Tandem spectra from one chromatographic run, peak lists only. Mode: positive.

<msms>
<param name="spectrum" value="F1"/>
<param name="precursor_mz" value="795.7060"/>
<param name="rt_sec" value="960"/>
<moz>237.031 319.117 335.729 352.276 409.909 505.014 517.460 597.881 627.109 746.124 795.714</moz>
<i>6 6 10 8 11 5 5 6 5 6 100</i>
</msms>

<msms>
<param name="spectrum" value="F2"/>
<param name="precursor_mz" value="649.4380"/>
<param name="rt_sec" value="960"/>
<moz>225.879 277.093 313.143 435.058 605.409 609.493 622.408 649.447</moz>
<i>5 6 9 5 8 5 5 100</i>
</msms>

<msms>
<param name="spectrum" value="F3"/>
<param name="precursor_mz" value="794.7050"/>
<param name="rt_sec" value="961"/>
<moz>157.125 175.133 217.201 381.256 567.230 616.821 768.481 794.713</moz>
<i>5 7 6 5 5 7 6 100</i>
</msms>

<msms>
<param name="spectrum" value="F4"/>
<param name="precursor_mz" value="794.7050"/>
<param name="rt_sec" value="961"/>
<moz>217.941 441.090 494.366 524.094 613.341 710.096 714.604 794.712</moz>
<i>5 5 7 7 11 5 5 100</i>
</msms>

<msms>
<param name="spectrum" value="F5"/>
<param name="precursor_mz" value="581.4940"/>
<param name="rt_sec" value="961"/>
<moz>244.173 245.056 259.139 271.142 380.249 388.265 408.258 455.166 523.030 536.264 554.346</moz>
<i>64 75 100 79 93 68 82 64 64 71 93</i>
</msms>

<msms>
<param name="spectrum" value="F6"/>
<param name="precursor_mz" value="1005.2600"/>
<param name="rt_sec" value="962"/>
<moz>309.288 413.211 579.011 655.478 715.534 718.567 733.980 804.389 842.804 867.595 964.971 974.341 987.930 993.405</moz>
<i>17 20 34 16 34 25 22 16 34 18 25 16 100 70</i>
</msms>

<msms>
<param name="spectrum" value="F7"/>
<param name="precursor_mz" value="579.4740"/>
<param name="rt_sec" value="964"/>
<moz>170.962 302.074 341.365 362.999 411.136 419.026 452.262</moz>
<i>88 56 100 63 63 56 59</i>
</msms>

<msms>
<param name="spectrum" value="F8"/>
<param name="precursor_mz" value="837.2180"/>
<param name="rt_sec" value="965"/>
<moz>117.095 173.087 210.029 249.936 281.046 284.047 311.292 358.065 430.091 493.333 560.499 583.499 621.433 663.525 710.957 751.604 769.556 821.719</moz>
<i>61 61 100 68 47 53 87 53 53 68 87 55 68 63 74 58 95 61</i>
</msms>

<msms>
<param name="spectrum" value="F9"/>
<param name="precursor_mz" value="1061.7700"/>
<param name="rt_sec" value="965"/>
<moz>412.801 542.115 611.827 992.032 993.897 1061.756</moz>
<i>5 5 12 4 5 100</i>
</msms>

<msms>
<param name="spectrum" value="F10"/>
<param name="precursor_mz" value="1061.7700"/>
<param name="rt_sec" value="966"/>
<moz>827.646 852.852 982.973 1019.717 1023.723 1029.026</moz>
<i>51 39 37 47 100 37</i>
</msms>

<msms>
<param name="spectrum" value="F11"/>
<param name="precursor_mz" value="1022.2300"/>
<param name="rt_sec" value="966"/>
<moz>299.131 365.201 503.108 625.814 716.249 825.990 846.781 857.616 886.953 937.511 938.082 1022.224</moz>
<i>5 4 5 3 3 4 3 3 6 6 3 100</i>
</msms>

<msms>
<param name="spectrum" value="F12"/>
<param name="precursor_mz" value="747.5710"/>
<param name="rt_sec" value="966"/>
<moz>162.974 197.081 324.146 402.269 435.368 446.285 487.850 489.385 493.886 518.476 519.360 601.497 652.965 663.426 690.547 699.564 720.471 747.578</moz>
<i>6 6 6 5 4 9 4 9 6 14 5 5 5 5 5 7 5 100</i>
</msms>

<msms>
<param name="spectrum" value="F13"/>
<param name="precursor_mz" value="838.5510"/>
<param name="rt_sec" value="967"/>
<moz>297.105 357.077 583.496 584.042 633.818 802.523 838.561</moz>
<i>25 74 51 27 22 22 100</i>
</msms>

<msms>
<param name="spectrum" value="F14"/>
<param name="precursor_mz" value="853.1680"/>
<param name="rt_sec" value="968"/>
<moz>161.028 247.982 364.937 407.269 461.776 506.042 633.039 645.814 653.984 669.027 717.923 757.010 768.922 786.286 825.552 836.311 837.824 853.169</moz>
<i>47 50 19 21 20 20 18 18 79 37 18 18 20 22 19 24 28 100</i>
</msms>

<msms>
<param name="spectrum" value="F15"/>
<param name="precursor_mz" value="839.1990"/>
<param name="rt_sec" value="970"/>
<moz>221.021 276.811 418.039 431.795 463.485 471.834 490.318 503.974 525.344 550.747 557.874 583.861 605.436 612.242 703.522 837.360 839.200</moz>
<i>3 7 3 3 3 4 3 3 4 3 3 3 5 3 3 7 100</i>
</msms>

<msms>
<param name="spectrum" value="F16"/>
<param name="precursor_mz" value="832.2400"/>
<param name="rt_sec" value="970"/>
<moz>221.079 221.092 281.053 282.042 355.069 355.086 356.075 415.034 429.087 503.109 504.109 832.240</moz>
<i>10 7 27 6 100 24 18 7 9 5 5 22</i>
</msms>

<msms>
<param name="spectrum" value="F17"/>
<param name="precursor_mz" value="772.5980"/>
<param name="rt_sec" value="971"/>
<moz>147.055 189.052 221.080 231.218 256.159 302.147 337.241 351.973 358.968 375.270 425.186 515.444 549.347 687.595 690.979 721.169 732.479 772.599</moz>
<i>15 15 28 13 13 15 13 14 15 15 18 18 15 15 14 63 13 100</i>
</msms>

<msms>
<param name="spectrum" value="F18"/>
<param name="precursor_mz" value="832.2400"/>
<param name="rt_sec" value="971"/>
<moz>221.079 221.089 281.054 295.098 355.069 355.086 356.073 357.074 415.041 429.090 503.114 578.132</moz>
<i>13 8 54 10 100 24 30 6 11 19 16 6</i>
</msms>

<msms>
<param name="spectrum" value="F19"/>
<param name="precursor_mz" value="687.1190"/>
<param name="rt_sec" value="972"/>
<moz>152.044 245.074 271.053 314.187 317.023 327.124 373.228 398.004 409.268 580.139 627.481 641.101 650.894 660.370 669.380</moz>
<i>66 72 72 69 69 79 62 62 72 90 66 69 100 69 97</i>
</msms>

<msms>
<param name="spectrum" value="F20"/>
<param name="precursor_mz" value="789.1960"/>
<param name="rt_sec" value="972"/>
<moz>233.180 253.104 356.849 449.368 467.168 574.351 613.413 761.871 769.852 770.573 772.914 789.194</moz>
<i>4 3 3 4 3 3 4 4 3 4 5 100</i>
</msms>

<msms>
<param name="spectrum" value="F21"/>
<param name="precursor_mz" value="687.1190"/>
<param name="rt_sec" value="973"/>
<moz>109.098 199.132 429.120 429.227 432.157 436.770 550.953 562.611 596.978 637.578 659.355 674.171</moz>
<i>40 100 70 46 53 35 32 32 88 33 35 42</i>
</msms>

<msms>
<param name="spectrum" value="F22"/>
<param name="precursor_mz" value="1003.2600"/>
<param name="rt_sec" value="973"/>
<moz>341.011 430.099 447.120 448.133 605.412 883.878 894.570 957.839 960.241</moz>
<i>58 71 74 61 87 100 65 65 58</i>
</msms>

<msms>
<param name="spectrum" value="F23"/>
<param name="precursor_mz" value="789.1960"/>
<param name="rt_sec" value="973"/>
<moz>283.263 296.000 414.451 436.983 561.640 590.922 595.991 626.429 663.229 671.082 705.175 737.490 765.576 789.191</moz>
<i>5 4 9 6 5 6 10 6 6 8 5 14 7 100</i>
</msms>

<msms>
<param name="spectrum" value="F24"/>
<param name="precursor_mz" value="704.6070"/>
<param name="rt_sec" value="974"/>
<moz>99.082 107.971 283.275 382.015 391.995 409.268 448.310 450.138 476.486 489.300 525.860 561.083 565.358 607.384 620.931 621.428 663.463 683.934</moz>
<i>30 36 100 49 32 29 68 35 33 30 71 30 26 26 29 28 29 45</i>
</msms>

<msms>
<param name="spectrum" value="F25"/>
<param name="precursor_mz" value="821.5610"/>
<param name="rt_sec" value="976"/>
<moz>123.946 159.134 173.110 186.120 233.172 337.028 343.018 400.893 417.046 443.057 487.349 499.816 539.290 663.678 795.552 798.503 799.514 800.769</moz>
<i>66 36 50 60 46 48 38 36 48 36 42 100 42 48 40 44 54 40</i>
</msms>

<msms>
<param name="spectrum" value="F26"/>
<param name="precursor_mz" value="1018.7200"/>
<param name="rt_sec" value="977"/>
<moz>133.981 278.103 466.988 547.286 638.270 642.780 717.283 724.467 745.598 761.931 808.594 822.945 837.242 862.741 939.474 978.791 995.417 1018.705</moz>
<i>6 13 15 6 9 15 6 6 5 6 8 14 9 8 7 6 8 100</i>
</msms>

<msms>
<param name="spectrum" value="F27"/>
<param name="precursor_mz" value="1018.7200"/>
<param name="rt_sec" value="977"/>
<moz>293.884 688.828 802.786 859.695 873.449 910.628 934.598 934.949</moz>
<i>49 38 70 100 43 45 38 43</i>
</msms>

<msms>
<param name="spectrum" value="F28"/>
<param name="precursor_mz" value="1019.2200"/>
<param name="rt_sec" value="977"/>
<moz>161.018 423.138 429.276 508.804 524.175 758.530 884.780 969.981 978.923 984.158 994.380 1014.684 1019.208</moz>
<i>3 5 3 4 4 4 4 4 3 7 4 12 100</i>
</msms>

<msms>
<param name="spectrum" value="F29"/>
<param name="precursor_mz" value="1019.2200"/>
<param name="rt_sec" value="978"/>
<moz>608.226 735.474 787.510 838.054 866.526 934.633 940.100 1019.216</moz>
<i>5 10 8 4 4 5 5 100</i>
</msms>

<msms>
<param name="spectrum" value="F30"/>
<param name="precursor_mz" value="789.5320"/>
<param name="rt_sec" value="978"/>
<moz>316.962 407.270 416.278 440.265 563.939 649.481 650.423 704.620 704.651 705.429 705.624 712.441 713.447 723.072 731.628 773.583 789.531</moz>
<i>4 7 5 4 5 9 4 4 11 10 5 4 4 11 4 6 100</i>
</msms>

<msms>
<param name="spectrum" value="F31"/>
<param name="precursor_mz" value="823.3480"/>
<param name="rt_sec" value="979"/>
<moz>169.207 179.114 226.141 450.982 539.371 544.410 616.907 653.930 724.492 743.752</moz>
<i>100 43 51 34 31 35 31 35 66 28</i>
</msms>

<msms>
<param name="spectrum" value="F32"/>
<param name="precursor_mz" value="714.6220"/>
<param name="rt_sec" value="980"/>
<moz>257.155 369.279 398.917 442.819 498.044 533.516 604.312 610.962 629.554 686.808 686.838 700.914</moz>
<i>30 34 37 30 30 41 30 30 41 49 100 59</i>
</msms>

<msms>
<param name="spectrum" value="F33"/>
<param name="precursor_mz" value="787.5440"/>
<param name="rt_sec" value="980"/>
<moz>148.923 157.113 252.120 273.072 273.188 291.157 310.206 421.369 518.025 562.218 591.025 612.416 621.431 679.468 681.474 751.735 771.087 787.537</moz>
<i>19 21 21 17 21 18 21 19 21 27 33 21 100 30 17 24 31 48</i>
</msms>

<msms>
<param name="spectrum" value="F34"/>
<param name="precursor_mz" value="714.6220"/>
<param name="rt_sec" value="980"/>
<moz>126.978 231.191 263.073 387.036 448.105 449.228 455.051 518.495 553.289 555.340 678.607 685.827</moz>
<i>70 45 65 52 50 100 63 80 50 52 63 57</i>
</msms>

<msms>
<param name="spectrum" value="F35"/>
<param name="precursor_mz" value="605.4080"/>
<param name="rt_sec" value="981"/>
<moz>262.112 299.134 316.989 437.220 450.542 497.864 541.339 578.252</moz>
<i>64 70 55 55 73 100 76 82</i>
</msms>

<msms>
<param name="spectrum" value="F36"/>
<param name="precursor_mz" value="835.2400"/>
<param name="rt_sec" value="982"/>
<moz>221.088 233.190 282.048 283.049 297.114 355.070 356.061 356.079 356.102 357.069 358.056 358.071 358.084 368.095 431.083 506.104 715.453 835.252</moz>
<i>17 14 24 24 24 66 24 28 22 100 25 23 25 14 15 18 23 19</i>
</msms>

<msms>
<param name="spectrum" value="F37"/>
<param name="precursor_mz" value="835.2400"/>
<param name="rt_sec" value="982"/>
<moz>221.087 281.052 282.049 282.067 283.050 355.061 355.077 356.060 356.071 357.071 358.070 358.083 430.103 431.086 432.096 504.114 606.076 835.233</moz>
<i>25 49 15 18 34 18 79 20 49 100 32 27 20 19 23 18 15 52</i>
</msms>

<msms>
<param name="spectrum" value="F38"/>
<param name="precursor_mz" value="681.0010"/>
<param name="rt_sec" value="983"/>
<moz>181.946 214.134 293.217 362.081 515.017 539.231 570.362 680.991</moz>
<i>21 20 27 37 22 57 21 100</i>
</msms>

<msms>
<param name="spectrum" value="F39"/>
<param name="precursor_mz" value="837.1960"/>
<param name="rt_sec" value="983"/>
<moz>117.094 268.309 270.983 281.059 282.056 283.042 283.056 355.067 357.072 358.054 358.069 359.075 369.134 429.125 473.755 506.110 661.927 837.201</moz>
<i>2 2 2 2 3 2 4 4 3 2 4 2 2 3 5 3 2 100</i>
</msms>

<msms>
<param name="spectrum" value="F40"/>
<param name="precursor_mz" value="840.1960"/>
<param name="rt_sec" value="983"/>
<moz>355.061 437.188 438.283 510.133 529.070 566.121 613.472 766.471 776.515 787.033 796.144 796.278 799.532 840.195</moz>
<i>4 10 5 7 4 4 4 4 8 5 7 5 3 100</i>
</msms>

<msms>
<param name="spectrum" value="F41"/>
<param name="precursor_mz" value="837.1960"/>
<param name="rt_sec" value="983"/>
<moz>108.085 207.039 282.055 284.039 285.067 356.074 357.055 357.075 358.070 372.941 432.094 456.966 508.103 606.702 622.959 629.283 657.640 837.190</moz>
<i>2 2 3 2 2 4 2 10 7 2 5 3 2 2 2 4 2 100</i>
</msms>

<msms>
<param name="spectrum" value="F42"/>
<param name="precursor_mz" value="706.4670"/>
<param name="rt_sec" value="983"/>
<moz>133.082 207.922 247.965 260.927 293.163 299.294 352.227 382.962 459.031 459.695 512.318 566.199 607.382 663.451 664.440 665.488 678.470 706.477</moz>
<i>4 11 4 4 4 7 7 8 11 4 5 4 4 6 4 4 6 100</i>
</msms>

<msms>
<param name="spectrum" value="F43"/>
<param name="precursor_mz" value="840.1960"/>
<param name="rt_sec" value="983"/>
<moz>224.094 281.043 335.032 349.749 382.959 392.002 436.920 508.168 547.161 568.440 571.869 581.814 594.708 687.116 688.602 762.103 840.188 840.208</moz>
<i>39 6 12 5 8 8 5 6 14 10 13 6 16 6 6 9 100 50</i>
</msms>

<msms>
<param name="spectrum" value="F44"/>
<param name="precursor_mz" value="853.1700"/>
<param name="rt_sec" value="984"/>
<moz>232.169 419.858 457.349 457.996 492.365 525.353 574.002 609.075 621.400 709.343 732.055 776.108 813.509 825.261 837.552 838.771 853.177</moz>
<i>4 4 8 4 5 6 4 15 6 5 5 5 6 5 11 5 100</i>
</msms>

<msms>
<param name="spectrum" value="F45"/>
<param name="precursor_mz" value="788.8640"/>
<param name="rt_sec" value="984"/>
<moz>81.030 293.280 320.898 447.310 453.260 605.727 680.468 722.344 730.975 761.422</moz>
<i>53 72 61 92 61 86 100 67 58 86</i>
</msms>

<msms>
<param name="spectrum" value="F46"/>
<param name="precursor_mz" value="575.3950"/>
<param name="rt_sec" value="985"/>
<moz>119.009 133.079 259.169 281.053 291.103 297.175 372.101 415.056</moz>
<i>100 96 92 69 77 77 88 85</i>
</msms>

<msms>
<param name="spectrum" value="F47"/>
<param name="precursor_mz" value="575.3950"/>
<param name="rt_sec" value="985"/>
<moz>195.116 262.004 271.909 318.983 355.080 406.252 442.965 530.270 575.394</moz>
<i>9 9 10 19 9 12 10 14 100</i>
</msms>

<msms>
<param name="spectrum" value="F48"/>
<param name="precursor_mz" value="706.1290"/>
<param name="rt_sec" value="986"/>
<moz>337.294 401.266 503.961 505.345 595.744 607.412 625.944 634.158 638.351 658.657 660.375 688.642 700.959</moz>
<i>54 100 36 44 38 48 68 56 46 38 38 48 50</i>
</msms>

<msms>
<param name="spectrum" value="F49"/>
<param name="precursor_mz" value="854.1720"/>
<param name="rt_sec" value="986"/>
<moz>157.131 173.111 312.995 315.872 347.002 428.349 468.770 526.045 563.368 679.572 682.664 753.214 813.002 844.803 854.169</moz>
<i>7 7 5 9 7 6 5 9 5 8 5 16 5 9 100</i>
</msms>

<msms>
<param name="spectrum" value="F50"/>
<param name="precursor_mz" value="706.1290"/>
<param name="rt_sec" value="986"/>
<moz>175.132 216.915 269.076 304.199 410.171 590.384 615.864 616.350 628.825 640.150 665.436 667.673 686.795</moz>
<i>56 69 81 56 59 56 100 69 78 56 63 66 72</i>
</msms>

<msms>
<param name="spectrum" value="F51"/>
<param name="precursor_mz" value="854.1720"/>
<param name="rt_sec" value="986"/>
<moz>81.078 218.095 403.101 445.284 505.334 534.248 614.287 621.431 644.430 648.842 666.569 680.201 809.265 814.962 832.552 837.572 854.172</moz>
<i>8 3 4 4 3 6 3 3 4 3 3 3 3 3 5 10 100</i>
</msms>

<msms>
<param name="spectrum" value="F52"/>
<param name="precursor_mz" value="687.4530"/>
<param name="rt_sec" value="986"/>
<moz>133.095 145.120 282.076 349.280 398.074 440.036 560.038 618.391 655.092 687.460</moz>
<i>10 9 8 7 10 7 8 8 7 100</i>
</msms>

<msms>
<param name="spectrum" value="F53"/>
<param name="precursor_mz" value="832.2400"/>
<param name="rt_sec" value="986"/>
<moz>221.087 281.051 282.052 355.070 356.071 356.084 429.087 503.113 832.252</moz>
<i>13 22 4 100 27 7 7 8 11</i>
</msms>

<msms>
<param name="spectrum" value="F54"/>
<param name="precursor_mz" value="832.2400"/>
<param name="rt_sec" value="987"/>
<moz>221.084 281.053 281.067 282.055 295.113 355.071 356.071 429.090 503.102 832.252</moz>
<i>13 22 5 4 4 100 17 8 5 12</i>
</msms>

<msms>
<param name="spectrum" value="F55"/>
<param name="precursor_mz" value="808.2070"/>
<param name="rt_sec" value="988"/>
<moz>266.242 338.244 541.778 561.609 604.184 606.206 647.580 663.112 740.910 804.523</moz>
<i>49 51 49 46 51 56 100 49 62 100</i>
</msms>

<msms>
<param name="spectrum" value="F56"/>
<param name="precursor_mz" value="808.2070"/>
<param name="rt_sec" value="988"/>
<moz>233.173 243.948 367.015 412.014 468.857 473.987 501.446 534.901 540.945 677.157 686.923 693.067 698.877 706.143 739.955 747.026 770.494 808.203</moz>
<i>8 8 9 9 7 7 15 10 21 10 9 7 8 8 7 7 7 100</i>
</msms>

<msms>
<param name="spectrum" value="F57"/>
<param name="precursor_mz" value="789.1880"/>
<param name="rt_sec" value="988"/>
<moz>222.118 262.176 268.199 413.900 438.793 467.043 503.079 548.579 572.943 612.966 620.911 626.124 631.977 710.213 754.455 770.185 773.506 786.429</moz>
<i>24 28 23 100 23 26 23 33 33 24 42 35 26 26 36 36 45 83</i>
</msms>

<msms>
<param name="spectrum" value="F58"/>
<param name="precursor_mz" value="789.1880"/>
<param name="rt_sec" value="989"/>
<moz>177.117 401.074 443.060 446.985 473.939 554.371 615.502 653.989 750.176 762.219 776.930 784.650 789.198</moz>
<i>4 3 3 3 5 3 3 3 4 3 5 4 100</i>
</msms>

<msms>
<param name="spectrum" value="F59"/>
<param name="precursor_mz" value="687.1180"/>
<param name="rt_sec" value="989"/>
<moz>200.957 203.064 224.028 398.081 548.537 571.036 604.945 661.044 680.513 682.433 687.120</moz>
<i>9 10 12 27 10 10 12 18 9 10 100</i>
</msms>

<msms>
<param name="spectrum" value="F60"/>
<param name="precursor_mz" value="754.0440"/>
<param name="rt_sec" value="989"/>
<moz>221.084 226.938 325.989 346.955 357.665 464.912 465.304 495.276 509.189 538.819 572.100 617.940 667.946 668.973 732.191 732.881 746.411</moz>
<i>67 37 38 37 52 50 46 52 100 94 42 40 62 56 35 58 38</i>
</msms>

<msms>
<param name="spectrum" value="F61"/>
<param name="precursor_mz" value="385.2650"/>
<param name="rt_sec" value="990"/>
<moz>79.050 145.061 181.952 217.115 218.104 219.135 249.130 261.109 292.200 327.963 349.251 368.269</moz>
<i>39 41 41 65 39 33 37 39 46 33 100 39</i>
</msms>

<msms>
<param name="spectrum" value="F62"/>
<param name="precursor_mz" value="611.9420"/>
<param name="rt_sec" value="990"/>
<moz>240.868 287.970 341.011 352.987 356.061 389.407 530.965 535.099 538.323 560.584 571.547 608.449</moz>
<i>32 46 39 34 34 34 32 75 32 100 39 52</i>
</msms>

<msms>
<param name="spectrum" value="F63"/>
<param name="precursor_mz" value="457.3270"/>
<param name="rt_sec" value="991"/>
<moz>216.998 253.977 321.984 437.292</moz>
<i>20 33 19 100</i>
</msms>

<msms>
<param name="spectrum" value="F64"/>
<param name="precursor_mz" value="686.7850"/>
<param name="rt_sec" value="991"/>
<moz>200.950 217.827 226.943 226.954 278.959 313.983 362.910 362.929 363.939 382.097 392.245 415.941 483.118 503.319 641.287 665.094 670.443 675.873</moz>
<i>21 27 19 40 20 36 25 100 48 28 19 22 29 21 20 66 24 21</i>
</msms>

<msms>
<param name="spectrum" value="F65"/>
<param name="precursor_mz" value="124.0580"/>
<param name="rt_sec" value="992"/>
<moz>66.032 80.052 83.056 83.062 94.074 97.077 107.054 107.062 107.069</moz>
<i>8 12 20 100 26 9 19 91 20</i>
</msms>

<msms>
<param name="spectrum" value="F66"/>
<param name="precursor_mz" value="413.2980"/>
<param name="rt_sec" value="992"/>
<moz>74.097 90.984 119.012 158.966 226.956 257.083 315.297 329.165</moz>
<i>37 29 28 100 25 57 36 32</i>
</msms>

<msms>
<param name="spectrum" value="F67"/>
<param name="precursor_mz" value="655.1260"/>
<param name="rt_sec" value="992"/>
<moz>231.006 231.103 269.002 311.089 315.122 383.187 449.788 452.002 452.972</moz>
<i>57 60 51 51 100 77 66 51 54</i>
</msms>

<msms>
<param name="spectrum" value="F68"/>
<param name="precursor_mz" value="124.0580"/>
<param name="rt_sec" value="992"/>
<moz>66.032 83.056 83.061 107.058 108.068</moz>
<i>14 48 100 16 18</i>
</msms>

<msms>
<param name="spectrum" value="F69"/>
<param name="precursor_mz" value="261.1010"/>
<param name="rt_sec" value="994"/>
<moz>90.977 122.072 124.092 134.890 137.938 138.935 139.935 143.978 160.102 162.066 175.923 178.910 179.912 202.925 216.895 220.922 225.870 244.127</moz>
<i>40 34 53 44 28 35 32 49 32 39 66 59 100 33 52 33 49 51</i>
</msms>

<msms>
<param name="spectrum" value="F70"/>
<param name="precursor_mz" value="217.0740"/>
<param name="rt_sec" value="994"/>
<moz>82.987 93.924 94.896 94.900 98.961 100.934 100.958 100.965 107.914 131.001 131.061 134.930 134.940 134.957 135.929 143.077 158.100 188.146</moz>
<i>7 6 11 11 20 6 11 7 7 6 7 25 7 6 100 9 7 9</i>
</msms>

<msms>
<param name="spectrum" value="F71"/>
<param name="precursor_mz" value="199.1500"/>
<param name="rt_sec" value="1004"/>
<moz>55.936 71.932 72.939 72.986 72.992 89.940 96.958 96.965 113.963 113.972 116.926 116.940 116.977 117.936 122.941 122.950 140.960 142.916</moz>
<i>33 25 100 17 29 58 31 45 19 15 35 9 57 61 13 21 22 11</i>
</msms>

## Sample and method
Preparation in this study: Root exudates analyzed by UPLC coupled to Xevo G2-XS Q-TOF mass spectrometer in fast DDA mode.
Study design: Root exudates of about 19 cover crop species were profiled by untapped LC-MS/MS in data-dependent acquisition mode. Each species has about three replicates, alongside pooled QC and blank samples. The design supports comparing exudate profiles between species.
Sample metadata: run type: pooled QC
Title: CoverCrop RootExudates LCMS/MS DDA
